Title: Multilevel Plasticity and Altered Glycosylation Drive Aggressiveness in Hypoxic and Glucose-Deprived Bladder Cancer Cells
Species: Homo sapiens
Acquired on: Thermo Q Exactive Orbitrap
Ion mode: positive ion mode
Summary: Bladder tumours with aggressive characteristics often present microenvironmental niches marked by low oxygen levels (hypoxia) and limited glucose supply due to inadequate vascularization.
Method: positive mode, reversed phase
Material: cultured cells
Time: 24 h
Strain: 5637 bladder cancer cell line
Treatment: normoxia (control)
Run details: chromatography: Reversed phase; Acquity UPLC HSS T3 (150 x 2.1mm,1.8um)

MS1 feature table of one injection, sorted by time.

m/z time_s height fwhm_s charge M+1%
145.0094 40 1.9e5 5 - -
118.0352 40 1.7e5 7 - -
91.0453 40 1.7e5 5 - -
141.0508 40 1.7e5 7 - -
94.5460 40 1.6e5 7 - -
216.9507 40 1.6e5 5 - -
74.0329 40 1.6e5 5 - -
151.9497 40 1.6e5 10 - -
153.9485 40 1.2e5 5 - -
136.0051 40 1.2e5 13 - -
169.0465 40 5.9e4 9 - -
149.9528 41 3.2e5 7 - -
72.0815 41 3.0e5 7 - -
215.9933 41 2.7e5 7 - -
112.1124 41 2.6e5 8 - -
158.1652 41 2.4e5 7 - -
161.1285 41 1.1e5 5 - -
190.9792 41 9.4e4 5 - -
189.1346 42 2.2e5 8 - -
189.1730 42 1.2e5 7 - -
169.0947 43 2.9e5 5 - -
197.0785 43 1.6e5 5 - -
215.1253 43 1.5e5 5 - -
271.1876 43 1.4e5 5 - -
273.1669 43 1.1e5 5 - -
173.0785 43 1.1e5 5 - -
191.1041 45 3.5e5 7 - -
191.0766 45 3.4e5 5 - -
139.0729 45 3.3e5 7 - -
171.0991 45 3.3e5 8 - -
111.0532 45 2.6e5 5 - -
125.0211 45 2.4e5 7 - -
237.1460 45 2.3e5 7 - -
209.1148 45 2.0e5 8 - -
183.0628 45 1.9e5 7 - -
320.8672 45 1.7e5 8 - -
143.0679 45 1.6e5 5 - -
150.0891 45 1.5e5 9 - -
164.1047 45 1.3e5 7 - -
309.2032 45 1.2e5 5 - -
533.4538 45 1.0e5 5 - -
245.0783 45 1.0e5 5 - -
519.4382 45 7.4e4 5 - -
233.0209 46 2.9e5 5 - -
257.0420 46 2.4e5 7 - -
177.0887 46 1.0e5 7 - -
413.2659 46 9.3e4 5 - -
265.1115 47 2.9e5 5 - -
224.0272 47 1.7e5 5 - -
260.1967 47 1.2e5 16 - -
155.0426 49 3.5e5 5 - -
222.8885 49 3.3e5 6 - -
98.9193 49 3.2e5 4 - -
177.0246 49 2.2e5 5 - -
137.0708 49 2.1e5 13 - -
104.0978 49 2.1e5 6 - -
274.9900 49 1.8e5 10 - -
120.1022 49 1.1e5 14 - -
182.9021 49 1.0e5 5 - -
114.0666 50 3.5e5 13 - -
207.9982 50 3.4e5 5 - -
129.0660 50 2.3e5 6 - -
175.0576 50 2.0e5 5 - -
201.9275 50 1.9e5 6 - -
174.8960 50 1.6e5 9 - -
304.0319 50 1.6e5 8 - -
113.0001 50 1.3e5 8 - -
124.9377 50 1.3e5 10 - -
81.0535 51 3.5e5 5 - -
81.0706 51 3.1e5 17 - -
278.8806 51 2.9e5 9 - -
221.1536 51 2.1e5 110 - -
97.0654 51 1.4e5 155 - -
95.0861 51 1.4e5 151 - -
332.0947 51 1.3e5 6 - -
97.0289 51 1.2e5 6 - -
153.0546 51 1.1e5 90 - -
382.8657 51 8.5e4 8 - -
162.0760 53 3.3e5 4 - -
141.0658 53 2.2e5 6 - -
144.1019 53 1.6e5 9 - -
346.0387 53 1.1e5 12 - -
141.0368 53 1.1e5 300 - -
74.0689 53 1.1e5 55 - -
173.0785 54 2.2e5 14 - -
140.0107 54 1.1e5 6 - -
83.0611 54 8.2e4 10 - -
193.1587 54 7.3e4 8 - -
136.1121 55 3.3e5 9 - -
128.1436 55 3.0e5 6 - -
178.1226 55 2.3e5 464 - -
195.1744 55 8.7e4 40 - -
127.0215 55 8.1e4 53 - -
229.9067 56 2.8e5 8 - -
291.9067 56 2.6e5 9 - -
171.9595 56 2.2e5 14 - -
275.9344 56 1.4e5 8 - -
163.9559 56 1.3e5 10 - -
251.8886 56 1.2e5 8 - -
272.8623 56 1.1e5 9 - -
231.9037 56 1.0e5 5 - -
193.0876 56 9.4e4 15 - -
195.1228 56 8.1e4 8 - -
124.0753 56 6.9e4 12 - -
156.9841 58 2.1e5 12 - -
121.0287 58 1.8e5 12 - -
203.0067 58 1.6e5 13 - -
117.9549 58 1.3e5 12 - -
190.9897 58 1.2e5 9 - -
191.9347 58 9.4e4 18 - -
130.1591 58 9.2e4 16 - -
158.9812 58 6.3e4 7 - -
256.9400 58 6.2e4 5 - -
156.1384 58 5.9e4 12 - -
192.9332 59 2.3e5 22 - -
99.0139 59 2.3e5 7 - -
211.9406 59 2.3e5 25 - -
136.9312 59 2.0e5 25 - -
141.0064 59 1.6e5 17 - -
233.9596 59 1.6e5 13 - -
169.0059 59 1.2e5 10 - -
90.0082 59 9.5e4 8 - -
82.0229 59 9.2e4 10 - -
130.9331 60 3.0e5 25 - -
174.0342 60 1.9e5 10 - -
116.0290 60 1.5e5 12 - -
104.9638 60 1.4e5 18 - -
86.0264 60 1.2e5 10 - -
126.9826 60 1.1e5 9 - -
173.9566 60 1.1e5 18 - -
135.0030 60 9.6e4 5 - -
237.1460 60 6.9e4 13 - -
283.9422 60 6.1e4 6 - -
97.9919 62 3.2e5 12 - -
145.9899 62 2.6e5 13 - -
153.9934 62 2.4e5 12 - -
151.9374 62 2.2e5 25 - -
93.0133 62 2.0e5 14 - -
299.9144 62 1.1e5 18 - -
273.1671 62 1.1e5 31 - -
191.1039 62 1.1e5 17 - -
148.9435 62 1.1e5 21 - -
170.9610 62 1.0e5 17 - -
183.0628 62 9.3e4 17 - -
233.0209 62 9.2e4 18 - -
136.0347 62 9.2e4 13 - -
117.9908 62 8.9e4 21 - -
97.5149 63 2.7e5 13 - -
94.0457 63 2.5e5 12 - -
185.1146 63 2.4e5 18 - -
109.5220 63 2.1e5 14 - -
152.9949 63 1.7e5 10 - -
215.1253 63 1.3e5 25 - -
110.5222 63 1.1e5 9 - -
149.0186 63 8.0e4 16 - -
111.0533 63 7.7e4 14 - -
225.1095 63 7.7e4 13 - -
112.9787 63 7.0e4 10 - -
157.0110 63 6.7e4 13 - -
158.0125 63 6.5e4 9 - -
197.0783 63 5.7e4 13 - -
90.0091 64 1.5e5 12 - -
83.5366 64 1.2e5 16 - -
88.5098 64 1.2e5 13 - -
130.9774 64 1.1e5 16 - -
129.9347 64 9.6e4 23 - -
115.9642 64 9.5e4 8 - -
90.0920 64 8.8e4 58 - -
158.9978 64 7.9e4 10 - -
142.0349 64 7.6e4 17 - -
220.8909 64 5.6e4 6 - -
144.0236 65 2.9e5 206 - -
99.0143 65 2.5e5 7 - -
122.0195 65 2.2e5 267 - -
132.9301 65 1.3e5 25 - -
77.9994 65 8.5e4 9 - -
109.0228 65 8.5e4 8 - -
209.1148 65 7.7e4 12 - -
204.0448 65 7.6e4 12 - -
98.5158 65 7.4e4 7 - -
142.9764 65 7.2e4 13 - -
119.9880 65 6.9e4 9 - -
203.9756 65 6.3e4 6 - -
175.9419 67 1.0e5 9 - -
210.9437 67 7.6e4 18 - -
184.0056 67 7.3e4 16 - -
103.0169 67 6.4e4 14 - -
142.9665 67 5.8e4 16 - -
162.9926 68 1.8e5 14 - -
141.9645 68 8.6e4 9 - -
265.0229 68 7.2e4 10 - -
242.0715 68 6.6e4 9 - -
228.8990 68 6.1e4 8 - -
261.8877 68 5.9e4 9 - -
186.0087 69 1.6e5 12 - -
222.0185 69 1.4e5 45 - -
170.9815 69 1.2e5 16 - -
139.0737 69 1.2e5 27 - -
275.0085 69 1.1e5 13 - -
189.9581 69 7.2e4 9 - -
